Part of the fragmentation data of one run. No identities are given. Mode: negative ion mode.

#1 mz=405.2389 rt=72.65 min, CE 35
233.2450 3
234.1293 5
278.1967 4
279.1360 6
311.0236 4
344.3450 5
360.2769 11
361.3869 30
362.3016 100
388.2039 2

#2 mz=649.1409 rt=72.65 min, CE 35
389.4772 6
553.1808 4
565.3907 6
591.4242 5
602.7320 13
603.4991 11
605.3450 100
617.4691 4
628.8149 4
631.2124 12

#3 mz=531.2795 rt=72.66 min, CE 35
249.2652 64
253.1302 9
455.4960 12
471.1694 8
485.1367 100
495.1197 18
496.0941 49
512.7499 20
513.4693 13
514.3235 9

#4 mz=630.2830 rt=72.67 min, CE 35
178.9514 4
253.9137 23
272.1389 100
282.7912 5
357.2889 24
467.1934 5
509.2817 4
584.4681 5
585.8127 7
594.5534 6

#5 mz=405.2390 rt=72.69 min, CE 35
233.2330 8
260.1353 2
261.1799 2
278.2885 7
341.3436 2
343.3005 6
359.3405 7
361.2761 100
387.2733 2

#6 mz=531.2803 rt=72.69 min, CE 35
249.1692 79
253.1504 10
387.2628 7
463.1632 7
469.3274 7
485.1873 100
495.3500 17
496.3693 24
513.2974 13
516.5191 4

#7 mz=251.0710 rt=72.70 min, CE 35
147.1650 25
149.0811 9
167.0848 13
208.1455 36
208.9358 25
215.1741 18
222.2093 88
223.1006 100
224.1192 17
233.2110 11

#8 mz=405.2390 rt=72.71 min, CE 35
233.1703 4
234.1797 5
261.1931 2
278.2408 3
279.3276 3
311.0258 2
360.1289 9
361.2965 24
362.2951 100
388.2620 4

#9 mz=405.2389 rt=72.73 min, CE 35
233.2223 8
260.2448 1
261.2776 2
278.2112 6
343.1849 5
359.3064 9
361.2827 100
387.2820 2

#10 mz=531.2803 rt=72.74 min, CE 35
235.1009 3
242.9429 4
249.2081 82
253.0517 16
430.4943 3
481.5089 3
485.1014 100
487.1384 4
496.1863 9
513.3222 9

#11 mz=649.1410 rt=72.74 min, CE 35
460.3624 5
469.6857 4
471.6561 5
496.8726 4
539.3437 5
558.8752 5
575.1616 4
605.1815 100
630.0035 4
631.3752 6

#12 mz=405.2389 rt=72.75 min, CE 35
126.9965 1
233.1761 4
234.2777 5
278.0979 2
279.2209 5
310.9533 4
344.3923 5
360.2365 15
361.3577 12
362.3445 100

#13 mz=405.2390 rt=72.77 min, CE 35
233.2760 7
261.3115 1
278.2375 6
341.4066 2
343.3676 5
359.3236 13
361.2679 100
387.3112 2

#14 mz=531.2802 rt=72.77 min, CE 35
242.9987 2
249.2612 92
253.1623 12
438.8224 3
485.0663 100
487.1826 2
495.2018 17
496.2012 7
499.3813 8
514.2947 4

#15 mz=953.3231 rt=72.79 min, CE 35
597.2688 34
679.3580 26
755.9173 22
757.2239 42
759.2482 21
777.3138 65
801.2960 33
905.2867 54
934.3145 26
935.3648 100

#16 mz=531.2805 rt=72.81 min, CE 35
249.2411 61
253.1666 9
381.2424 3
385.3253 4
395.3955 3
471.3171 2
485.1793 100
496.1517 16
499.2942 6
512.9185 5

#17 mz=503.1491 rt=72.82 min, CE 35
251.1223 100
280.1603 11
295.3217 39
383.1422 20
386.8716 10
413.3532 14
457.4334 21
459.0920 24
465.3248 10
485.3293 32

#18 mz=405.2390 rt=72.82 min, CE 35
152.9621 2
233.2376 8
278.2561 7
341.3702 5
343.3919 5
359.3513 19
361.2986 100
387.3686 4

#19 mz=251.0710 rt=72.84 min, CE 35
149.0213 8
179.9436 11
192.9457 8
194.1492 12
206.2279 20
207.1306 54
208.1247 40
222.2509 46
223.1592 100
224.0819 13

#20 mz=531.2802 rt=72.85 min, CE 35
243.0025 7
249.1702 100
253.0861 10
280.9876 4
403.4098 4
472.0096 6
484.4533 13
485.1031 87
496.2398 7
513.2278 11

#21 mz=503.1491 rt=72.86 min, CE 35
251.0265 100
252.1874 79
295.0474 47
418.9795 26
457.3282 15
457.9809 23
459.8759 37
468.3432 87
485.2816 34
493.6928 15

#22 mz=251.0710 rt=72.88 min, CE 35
105.0426 14
180.0163 45
194.0813 7
207.1616 21
208.1527 67
209.0922 71
210.2047 16
221.9730 27
223.2024 100
224.1450 47

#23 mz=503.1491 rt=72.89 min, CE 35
251.2005 100
252.0959 93
339.0469 8
458.1695 22
460.1106 11
468.0705 25
485.3275 15
486.2758 22
488.0587 10
489.2138 13

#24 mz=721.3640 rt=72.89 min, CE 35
391.2493 5
397.0892 12
415.2382 5
468.3540 7
469.3976 13
573.4659 3
625.4102 6
659.2753 3
675.1661 100
686.8984 3

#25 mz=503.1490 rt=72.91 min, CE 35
251.0561 100
295.1103 11
339.0561 4
371.3515 2
383.0814 9
453.7354 2
457.1401 4
485.2518 6
488.3266 21
489.3125 3

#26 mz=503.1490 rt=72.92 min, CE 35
251.1265 100
252.1077 94
296.2512 9
447.2325 15
458.3336 26
459.9328 15
460.5618 19
468.3152 24
488.2436 22
489.0436 50

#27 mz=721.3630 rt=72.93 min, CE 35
255.3039 4
391.1741 3
397.1129 13
451.3747 2
469.2894 16
567.4289 2
583.4029 2
625.5561 2
675.2657 100
703.5908 2

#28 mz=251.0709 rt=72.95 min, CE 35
130.9529 8
177.1646 6
179.9574 6
207.2623 70
208.1678 87
209.0745 54
210.1862 15
222.0568 31
223.0140 99
224.1356 100

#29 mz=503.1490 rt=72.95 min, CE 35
251.1064 100
252.1295 87
295.1468 19
457.7899 12
459.4384 16
468.1993 11
485.3770 13
488.2929 39
489.2236 29
490.1717 13

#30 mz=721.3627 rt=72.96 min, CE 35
255.1830 3
397.2328 11
451.2693 3
469.3522 15
625.5779 2
675.2255 100
677.2321 2
700.7240 1
702.3719 1
704.0849 2

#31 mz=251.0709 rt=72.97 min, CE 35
104.9950 1
117.8966 1
148.9642 1
167.0554 1
207.0939 8
208.1476 8
209.2279 3
222.1219 4
223.0532 9
251.0735 100

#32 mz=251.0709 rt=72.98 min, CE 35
104.8611 7
149.1338 20
180.1627 10
180.9081 7
207.1234 25
208.1346 100
209.0853 43
221.9054 24
223.0991 53
224.0209 94

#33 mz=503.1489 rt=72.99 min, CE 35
251.1502 100
252.1576 79
294.8466 17
339.0916 10
368.0690 8
383.0911 18
459.7906 21
485.2551 15
488.2189 65
489.1513 45

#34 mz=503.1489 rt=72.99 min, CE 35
185.1249 27
251.0636 44
252.0163 62
367.2281 27
376.3505 32
407.1212 35
459.4212 100
468.8278 56
486.4900 51
490.3559 45

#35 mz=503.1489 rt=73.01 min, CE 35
251.0809 100
295.1280 2
339.0928 3
383.2116 8
402.9009 1
459.3952 2
475.2176 1
485.2162 1
488.1930 32
489.3842 7

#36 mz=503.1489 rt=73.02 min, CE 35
251.1325 75
252.2154 48
339.0737 24
383.1757 35
458.1069 13
468.1929 10
475.4441 11
485.3382 9
488.2228 100
489.2136 51

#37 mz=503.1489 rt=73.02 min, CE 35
251.0812 88
252.1438 85
253.1001 63
291.0150 28
357.7104 30
437.4519 29
459.5365 32
477.4301 72
486.9202 100
490.3613 84

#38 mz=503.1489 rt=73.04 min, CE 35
251.1489 100
295.1186 4
339.2485 6
368.3311 2
383.1377 6
459.3259 4
473.2506 1
475.4007 1
488.2381 44
489.3225 7

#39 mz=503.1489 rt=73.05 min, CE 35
251.1763 54
252.0647 43
339.0629 18
339.9263 5
383.2319 16
457.1422 6
457.9435 4
459.1710 8
488.1779 100
489.2376 41

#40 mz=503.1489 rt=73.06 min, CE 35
251.1932 79
252.1326 100
253.1153 54
266.2355 15
366.8705 17
459.2213 57
461.3028 15
487.2482 31
489.4096 14
490.2268 25

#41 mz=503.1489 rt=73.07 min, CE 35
251.1761 100
295.1225 4
339.1916 7
341.3138 2
383.0746 7
459.2771 4
473.3802 2
475.3269 4
488.2213 40
489.2283 7

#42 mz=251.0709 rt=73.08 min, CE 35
179.9933 4
181.0341 5
196.1469 3
207.0558 9
208.0685 29
209.1148 22
222.9180 41
224.0676 37
225.2146 3
251.0695 100

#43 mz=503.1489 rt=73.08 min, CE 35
251.1371 73
252.1663 41
339.1035 18
340.2319 6
383.0716 18
458.1484 6
459.3927 10
475.2575 12
488.2329 100
489.2380 29

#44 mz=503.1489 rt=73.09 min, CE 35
251.1194 62
252.1055 100
253.1134 39
296.2451 17
319.0093 15
384.2232 15
461.4907 25
475.3486 14
489.2007 49
490.3848 45

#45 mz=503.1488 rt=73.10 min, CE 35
251.1453 100
295.1661 4
339.1344 7
383.0312 12
457.0637 3
459.3090 4
475.3624 3
485.2038 2
488.2891 49
489.2751 3

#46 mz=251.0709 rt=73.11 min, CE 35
149.0531 18
179.1794 13
181.0370 18
207.0651 49
208.1221 89
209.1068 48
210.0366 17
222.1367 26
223.1632 68
224.1101 100

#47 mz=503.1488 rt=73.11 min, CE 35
251.1397 78
252.1660 43
339.1596 17
365.1292 10
383.1937 17
457.3023 8
475.4538 12
485.2615 9
488.1647 100
489.1801 42

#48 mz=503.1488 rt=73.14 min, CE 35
251.0580 100
295.0495 4
339.0549 10
365.1949 6
369.2036 2
383.1524 7
457.2960 4
459.3387 2
488.2118 53
489.2313 9

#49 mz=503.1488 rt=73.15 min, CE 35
251.1015 82
252.1396 100
295.2816 15
365.1249 9
383.1191 30
384.1878 9
485.3821 13
486.4442 10
488.2002 85
489.1977 44

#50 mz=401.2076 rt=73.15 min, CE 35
165.1411 2
203.1223 4
232.1101 2
254.2219 2
255.2234 2
272.2487 2
274.1785 4
286.2836 2
339.3255 2
357.2802 100

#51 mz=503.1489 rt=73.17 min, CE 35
251.1381 100
295.1813 6
339.0160 5
365.3234 9
383.1468 9
415.2643 3
459.2226 3
475.1820 4
488.2195 48
489.2354 5

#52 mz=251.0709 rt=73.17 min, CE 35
149.0295 17
179.2106 15
181.1171 13
195.9548 12
207.0611 30
208.1784 100
209.0389 62
221.2580 17
223.1868 61
224.0851 66

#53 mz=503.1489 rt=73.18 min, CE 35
251.0879 82
252.0687 66
295.1375 20
339.0662 27
365.1588 14
383.2080 23
457.4634 9
475.1431 8
488.2414 100
489.2379 26

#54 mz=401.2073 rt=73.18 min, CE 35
165.1297 2
189.1890 2
203.1430 3
254.1909 2
255.2434 1
272.2468 2
274.2791 4
314.3123 4
339.2766 2
357.2694 100

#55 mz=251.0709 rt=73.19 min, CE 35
183.0304 6
194.9914 28
206.1270 5
207.1468 100
207.9555 61
209.1331 13
222.0616 89
223.1094 52
233.2972 9

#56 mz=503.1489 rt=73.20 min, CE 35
251.0460 94
252.1507 100
295.0668 10
340.9542 10
365.0605 20
366.1276 10
383.0821 27
460.2963 13
488.2578 66
489.2453 36

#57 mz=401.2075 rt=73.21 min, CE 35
165.1661 2
189.1749 2
203.1525 3
232.1997 2
254.1325 2
272.2992 3
274.3357 4
314.3880 3
339.3409 2
357.2814 100

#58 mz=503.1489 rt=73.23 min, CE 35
251.1432 95
252.1209 100
295.1451 13
365.1114 21
383.0151 33
400.1675 13
459.1396 11
460.1880 12
488.3008 84
489.2301 22

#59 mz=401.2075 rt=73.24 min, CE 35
165.1367 2
189.1783 1
203.1102 3
232.2215 2
254.1611 2
255.2197 1
272.2753 3
274.1590 4
314.3451 4
357.2838 100

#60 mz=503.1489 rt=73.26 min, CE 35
251.0666 100
252.2077 100
295.2070 22
296.2052 13
339.2899 17
382.9507 15
443.9673 13
457.6846 24
488.3748 49
489.3609 13

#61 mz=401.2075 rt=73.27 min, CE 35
165.1617 2
189.1501 1
192.1686 1
203.1752 3
254.2294 2
255.1981 2
272.1895 2
274.1782 4
314.3170 3
357.2729 100

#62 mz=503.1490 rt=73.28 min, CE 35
251.0726 100
294.9746 5
383.0702 4
413.1986 1
417.0579 2
456.5003 1
457.3874 5
458.5316 2
459.3930 5
488.1873 11

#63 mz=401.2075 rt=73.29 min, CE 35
165.0916 2
191.2385 1
203.1782 4
232.1746 1
254.2362 2
255.2686 1
272.2318 3
274.1958 4
314.3022 4
357.2712 100

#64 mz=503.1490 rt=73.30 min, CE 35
251.0803 100
252.1398 96
295.1151 13
339.0718 15
365.1798 12
457.2070 10
458.3875 11
459.4049 12
488.3242 19
489.3911 26

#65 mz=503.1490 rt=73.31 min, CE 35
251.1206 100
295.1638 8
339.1852 5
365.1152 5
383.0420 6
419.1912 2
457.2962 6
459.2234 4
466.1477 1
488.1956 11

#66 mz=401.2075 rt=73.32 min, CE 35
165.1408 2
203.2223 3
232.1928 2
234.2089 1
254.2061 3
255.2069 2
272.3287 2
274.2754 4
314.3252 4
357.2513 100

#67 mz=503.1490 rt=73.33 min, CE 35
251.1776 100
252.1467 89
295.1083 16
296.1281 17
383.1302 16
457.4431 17
458.4060 18
459.2672 15
460.2785 16
468.2624 23

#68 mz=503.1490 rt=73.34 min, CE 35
251.0864 100
294.9581 11
392.4629 3
411.0962 3
456.4840 4
457.2237 5
458.1015 3
459.4350 5
475.1360 3
488.3942 5

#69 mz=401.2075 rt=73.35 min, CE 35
165.0902 2
189.0576 2
203.2388 4
232.1523 2
254.2383 2
272.2685 3
274.1948 4
314.3106 4
339.2394 2
357.2904 100

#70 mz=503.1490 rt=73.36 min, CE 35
251.1226 100
252.1670 50
365.2338 9
458.1765 11
459.4741 26
460.3687 13
468.2848 21
485.3504 8
486.4442 9
488.4633 9

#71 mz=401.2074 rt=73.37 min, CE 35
165.1300 1
203.1321 3
232.1458 1
254.2142 2
255.2630 1
272.2072 3
274.2036 5
314.3206 4
339.2833 2
357.3107 100

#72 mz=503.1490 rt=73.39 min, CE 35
251.0974 85
252.1099 100
295.0323 11
372.3856 5
374.9456 7
383.1725 5
457.4488 15
458.2292 6
468.1551 36
485.4352 15

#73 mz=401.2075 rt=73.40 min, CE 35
165.1355 2
203.1559 3
254.2634 3
255.2564 2
271.1450 2
272.2422 3
274.1875 4
286.2777 2
314.3084 4
357.2912 100

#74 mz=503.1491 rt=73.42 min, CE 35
251.2118 100
252.1807 72
400.2103 13
403.2214 17
458.2600 34
459.1025 17
464.1112 12
468.2058 43
486.0797 29
488.4600 19

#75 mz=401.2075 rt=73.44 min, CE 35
165.1721 3
189.0630 2
203.1483 4
232.2665 2
254.2308 3
272.2502 3
274.2785 4
314.3730 3
339.4055 1
357.3147 100

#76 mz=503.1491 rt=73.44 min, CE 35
251.0941 100
365.2508 7
382.8944 7
415.2475 10
457.3313 15
458.3911 7
459.2522 8
481.2984 8
485.2726 6
488.2873 6

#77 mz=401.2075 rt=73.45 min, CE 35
203.1626 4
255.2386 4
272.2464 4
273.2541 2
274.1536 5
275.1910 4
314.2826 4
315.3484 4
357.2856 93
358.2746 100

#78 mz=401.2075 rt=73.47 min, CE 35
165.0613 2
203.1866 4
232.2491 2
254.1477 2
255.1432 2
272.2693 3
274.2612 3
314.3386 3
339.3151 2
357.3037 100

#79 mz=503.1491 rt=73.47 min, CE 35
251.0977 100
295.1407 12
365.0349 5
369.1709 5
415.2379 8
457.0578 19
459.3323 6
467.2552 5
485.3823 8
488.3069 8

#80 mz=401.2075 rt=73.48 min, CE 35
203.1878 2
204.1830 2
255.2210 2
272.2285 2
273.2751 2
274.3211 2
275.3068 3
315.3887 3
357.4290 19
358.2985 100

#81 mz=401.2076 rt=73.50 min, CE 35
165.1441 3
203.1808 3
232.1785 1
254.2215 2
255.2128 2
274.2025 4
286.3294 1
314.3454 3
339.3491 1
357.2657 100

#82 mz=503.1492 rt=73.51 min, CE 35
251.1732 100
295.2798 15
383.0226 10
429.9305 5
457.0619 12
459.2731 18
465.0172 5
467.9398 5
485.2359 8
488.5644 6

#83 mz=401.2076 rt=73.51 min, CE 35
203.1525 2
204.1801 2
232.0964 2
255.2935 3
272.3301 2
273.2889 3
274.2841 2
275.2214 3
357.4116 29
358.2999 100

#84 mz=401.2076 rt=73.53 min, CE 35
165.1436 2
167.1478 1
203.1780 3
254.2390 2
255.2704 2
274.2838 4
314.2866 4
339.2842 1
355.3654 2
357.3015 100

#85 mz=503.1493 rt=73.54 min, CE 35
251.1349 100
295.0971 84
382.9714 26
413.0524 11
441.2285 11
457.2060 25
459.1116 24
467.1989 23
485.3249 26
488.1519 28

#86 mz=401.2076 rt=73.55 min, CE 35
232.0648 1
272.2851 2
273.3131 1
274.3199 2
275.2091 2
314.6645 2
315.3210 4
340.3762 2
358.1702 100
370.0895 1

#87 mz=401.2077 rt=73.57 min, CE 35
165.0810 2
189.1601 2
203.2379 4
232.1686 2
254.2590 2
272.1826 3
274.1959 5
314.3071 4
339.3117 2
357.2888 100

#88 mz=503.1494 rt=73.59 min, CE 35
175.0142 22
251.0679 70
295.1014 100
338.7836 25
340.8337 16
439.3983 16
457.2811 51
459.3601 18
485.2771 43
488.3361 22

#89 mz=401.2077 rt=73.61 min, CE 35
165.0906 2
189.1822 2
203.1659 4
255.2180 2
272.1939 2
274.1515 3
314.3070 3
339.3598 2
357.2558 100
369.1299 2

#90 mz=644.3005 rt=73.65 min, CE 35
210.0813 4
254.0621 23
272.1538 100
288.1523 3
304.1702 4
306.1064 21
371.3673 24
567.4227 2
576.3188 2
625.8585 3

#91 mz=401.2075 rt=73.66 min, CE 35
164.9909 3
203.1922 4
255.2423 2
271.2993 2
272.2256 2
274.2050 5
314.1591 5
355.2673 2
357.2902 100
369.2144 4

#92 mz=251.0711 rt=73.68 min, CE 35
148.9289 12
192.9877 13
207.1397 83
208.0852 44
208.9439 22
218.9455 42
221.1923 14
222.0514 30
222.9997 100
223.9138 12

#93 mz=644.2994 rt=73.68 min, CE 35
210.0672 4
254.0867 31
272.0939 100
304.1651 3
306.1151 16
371.3652 24
576.3587 4
598.2885 3
600.2149 2
625.4775 3

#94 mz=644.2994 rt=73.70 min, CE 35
254.1683 27
272.0985 100
273.1835 60
306.0505 19
306.9469 11
371.1457 16
372.3354 16
581.0991 21
609.4318 19
627.5308 10

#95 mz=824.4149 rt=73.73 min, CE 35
705.3873 1
746.4625 8
762.0246 2
780.4869 100
806.3093 2

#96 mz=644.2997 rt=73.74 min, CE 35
254.0358 23
255.1506 9
272.0852 100
273.1139 58
306.1625 14
307.2640 8
372.4036 25
581.1478 18
598.9233 8
626.8924 10

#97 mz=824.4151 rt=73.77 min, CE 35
746.5530 8
762.4540 1
780.4238 100
806.3878 2

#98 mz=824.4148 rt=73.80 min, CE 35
705.3516 1
746.6050 7
762.5229 1
780.4542 100
806.3967 1

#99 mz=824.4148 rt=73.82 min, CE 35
706.5382 2
746.4699 4
747.4492 7
762.2953 1
763.5472 2
780.4471 92
781.4576 100
806.3963 2
807.3441 1

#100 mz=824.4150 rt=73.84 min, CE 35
728.4258 1
746.5232 8
762.4357 2
780.4268 100
806.2792 2

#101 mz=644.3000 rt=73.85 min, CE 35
210.0189 5
254.0914 23
272.1557 100
288.0433 4
304.1723 5
306.1788 28
371.3107 32
373.0484 4
608.3365 4
626.0580 6

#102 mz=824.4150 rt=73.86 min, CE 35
729.4362 1
746.4744 5
747.4678 7
763.3713 2
780.4354 58
781.4442 100
806.6226 2
807.3879 1

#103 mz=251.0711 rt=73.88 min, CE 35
174.0484 8
195.1892 12
206.1718 16
207.1542 98
207.9727 33
209.0860 13
219.1989 11
222.0845 46
223.1446 100
224.1381 14

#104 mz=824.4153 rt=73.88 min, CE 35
728.4740 1
746.5509 7
762.5543 2
780.4196 100
806.4680 2

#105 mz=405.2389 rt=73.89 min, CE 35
191.9387 13
260.1982 21
286.1448 31
302.3745 12
318.1927 33
329.2710 100
341.3955 10
359.1889 44
361.2765 68
387.2901 11

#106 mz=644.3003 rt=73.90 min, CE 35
210.1450 5
254.0686 32
272.1396 100
304.2592 8
306.0328 21
371.3702 20
399.2794 6
515.1725 7
626.3745 6
635.8909 4

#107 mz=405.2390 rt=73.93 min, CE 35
260.2087 23
286.2143 26
302.2049 16
318.2709 33
319.3707 8
329.2754 100
345.1777 7
359.2852 28
361.2896 68
373.2223 9

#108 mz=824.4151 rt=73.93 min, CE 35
612.3153 1
728.4649 1
746.4794 8
762.3569 2
780.5175 100
806.5307 2

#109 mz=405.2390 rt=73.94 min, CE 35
260.3167 13
286.2469 23
287.3199 38
318.2542 26
319.2338 41
329.2757 57
330.2711 100
346.3278 12
361.2452 26
362.3035 84

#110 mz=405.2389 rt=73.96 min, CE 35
192.1152 8
217.2185 4
260.2586 20
286.2862 29
318.3062 28
329.2720 100
344.2559 5
359.2966 8
361.3924 65
373.2572 6

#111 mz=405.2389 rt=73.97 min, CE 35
260.2346 19
261.3014 10
286.2834 34
302.2228 16
318.2809 40
319.3087 24
329.3042 100
330.2927 46
361.3172 76
362.2857 37

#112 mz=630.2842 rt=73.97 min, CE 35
179.1089 2
210.0414 4
254.0490 20
272.0754 100
357.2551 35
484.3442 2
550.8640 2
552.0410 2
586.3248 2
597.2438 1

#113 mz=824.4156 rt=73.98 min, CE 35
705.2126 1
728.4058 1
746.4750 6
762.2622 2
780.4252 100
806.5042 2

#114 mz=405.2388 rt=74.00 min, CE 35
192.1028 11
260.2938 17
270.2786 7
286.3244 35
292.2637 6
302.2651 15
318.1968 30
329.2803 100
361.2657 63
373.3118 7

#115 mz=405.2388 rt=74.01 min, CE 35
261.3173 17
286.1740 38
287.2377 28
302.2629 17
318.2671 37
319.3805 30
329.2496 100
330.2687 96
361.2737 71
362.3673 65

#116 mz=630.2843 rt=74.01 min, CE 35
178.8800 5
210.1371 4
254.1320 14
272.2018 100
305.9841 2
357.3313 33
398.1904 2
431.4198 2
515.2293 1
598.5725 2

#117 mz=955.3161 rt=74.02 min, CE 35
639.6529 2
683.2480 7
758.5255 1
791.1003 2
800.0452 1
802.7194 4
803.3551 100
816.5244 3
817.2985 9
937.3218 4

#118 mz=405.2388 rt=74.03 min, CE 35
192.0891 8
258.2447 8
260.2740 24
286.2252 31
290.1985 6
302.3416 18
318.2548 37
329.2873 100
361.2861 83
373.2969 11

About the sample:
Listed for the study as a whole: Petroselinum crispum, blank sample
Acquired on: LTQ-FT (Thermo Fisher Scientific)
This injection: organism: Petroselinum crispum; tissue: root; treatment: cultivation shelf grown
Study: LC-MS analysis of parsley
Repository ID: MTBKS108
